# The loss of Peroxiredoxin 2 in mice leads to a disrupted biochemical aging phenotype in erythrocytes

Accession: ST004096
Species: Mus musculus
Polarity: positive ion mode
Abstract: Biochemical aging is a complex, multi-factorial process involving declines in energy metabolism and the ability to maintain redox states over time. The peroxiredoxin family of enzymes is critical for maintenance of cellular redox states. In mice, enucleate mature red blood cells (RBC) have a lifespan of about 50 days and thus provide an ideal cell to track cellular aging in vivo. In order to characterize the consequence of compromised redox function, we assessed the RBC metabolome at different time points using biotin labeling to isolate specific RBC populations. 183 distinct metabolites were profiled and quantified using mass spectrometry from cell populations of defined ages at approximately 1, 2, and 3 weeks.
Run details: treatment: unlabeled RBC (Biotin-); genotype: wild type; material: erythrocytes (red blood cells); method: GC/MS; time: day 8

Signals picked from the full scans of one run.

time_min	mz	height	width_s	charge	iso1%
15.06	197.1	5.9e4	3	-	-
15.06	205.7	1.6e5	2	-	-
15.06	119.3	7.1e4	2	-	-
15.07	146.1	6.5e4	3	-	-
15.07	283.8	6.2e4	2	-	-
15.07	278.9	6.1e4	2	-	-
15.07	342.1	1.7e5	14	-	-
15.07	338.7	6.0e4	1	-	-
15.07	324.5	9.7e4	1	-	-
15.07	340.1	8.8e4	3	-	-
15.07	190.6	8.7e4	3	-	-
15.08	475.3	6.8e4	2	-	-
15.08	103.1	6.6e4	1	-	-
15.08	284.3	6.5e4	2	-	-
15.08	204.5	9.6e4	5	-	-
15.08	279.3	6.2e4	2	-	-
15.09	116.8	7.9e4	2	-	-
15.09	163.3	5.9e4	1	-	-
15.09	431.2	7.2e4	2	-	-
15.10	71.6	6.2e4	3	-	-
15.10	205.1	1.3e5	12	-	-
15.10	72.5	2.5e5	2	-	-
15.11	115.1	9.1e4	1	-	-
15.11	415.1	1.2e5	2	1	23
15.11	134.9	9.0e4	3	-	-
15.11	429.9	8.7e4	1	-	-
15.11	326.2	8.0e4	2	-	-
15.11	223.1	5.9e4	5	-	-
15.12	268.9	7.2e4	2	-	-
15.12	95.7	1.4e5	2	-	-
15.12	135.1	1.0e5	3	-	-
15.12	77.1	9.7e4	2	-	-
15.12	266.5	7.0e4	1	-	-
15.12	311.2	7.0e4	1	-	-
15.12	356.1	6.8e4	4	-	-
15.13	219.1	7.5e4	2	-	-
15.13	339.5	6.2e4	1	-	-
15.13	129.1	9.8e4	1	-	-
15.14	59.1	9.0e4	1	-	-
15.14	115.2	7.6e4	1	-	-
15.14	280.5	2.4e5	1	-	-
15.14	268.1	6.0e4	2	-	-
15.14	71.5	5.9e4	2	-	-
15.15	192.1	1.4e5	5	-	-
15.15	279.6	9.7e4	3	-	-
15.15	133.8	8.2e4	3	-	-
15.15	253.1	7.1e4	1	1	29
15.15	489.2	6.2e4	1	-	-
15.15	323.9	5.9e4	1	-	-
15.15	415.1	1.0e5	2	-	-
15.15	146.0	9.3e4	3	-	-
15.15	325.4	7.8e4	2	-	-
15.16	148.1	1.3e5	2	-	-
15.16	401.1	6.2e4	2	-	-
15.16	179.2	6.7e4	2	-	-
15.17	329.0	7.1e4	2	1	28
15.17	356.3	6.2e4	3	-	-
15.17	163.0	7.0e4	2	-	-
15.18	327.0	2.0e5	7	-	-
15.18	204.6	1.1e5	1	-	-
15.18	95.3	5.9e4	1	-	-
15.19	430.1	8.2e4	2	-	-
15.19	284.1	7.0e4	1	-	-
15.19	119.1	6.4e4	1	-	-
15.19	205.8	1.7e5	7	-	-
15.19	343.1	1.2e5	2	-	-
15.19	489.2	5.9e4	1	-	-
15.19	280.6	2.2e5	3	-	-
15.19	355.1	1.5e5	9	-	-
15.19	190.6	1.4e5	1	-	-
15.19	194.1	7.2e4	5	-	-
15.19	204.1	6.5e4	2	-	-
15.20	146.5	1.7e5	3	-	-
15.20	266.8	1.7e5	4	-	-
15.20	117.0	8.6e4	6	-	-
15.20	295.1	6.9e4	3	-	-
15.21	326.1	8.1e4	3	-	-
15.21	328.0	6.1e4	7	-	-
15.21	428.7	6.4e4	2	-	-
15.21	324.1	6.1e4	2	-	-
15.21	400.9	6.0e4	2	-	-
15.22	132.4	9.9e4	1	-	-
15.22	96.8	8.3e4	4	-	-
15.22	268.2	7.7e4	2	-	-
15.22	69.0	7.0e4	1	-	-
15.23	72.4	2.3e5	2	-	-
15.23	210.1	7.0e4	2	-	-
15.24	71.9	9.0e4	2	-	-
15.24	131.1	8.9e4	2	-	-
15.24	118.9	8.6e4	5	-	-
15.24	145.1	7.7e4	4	-	-
15.24	134.3	7.7e4	2	-	-
15.25	324.5	6.0e4	2	-	-
15.26	344.1	5.9e4	2	-	-
15.26	415.2	9.4e4	2	-	-
15.26	145.9	8.7e4	3	-	-
15.26	268.1	8.3e4	1	-	-
15.27	146.8	2.4e5	1	-	-
15.27	59.0	9.1e4	4	-	-
15.27	328.1	6.2e4	2	-	-
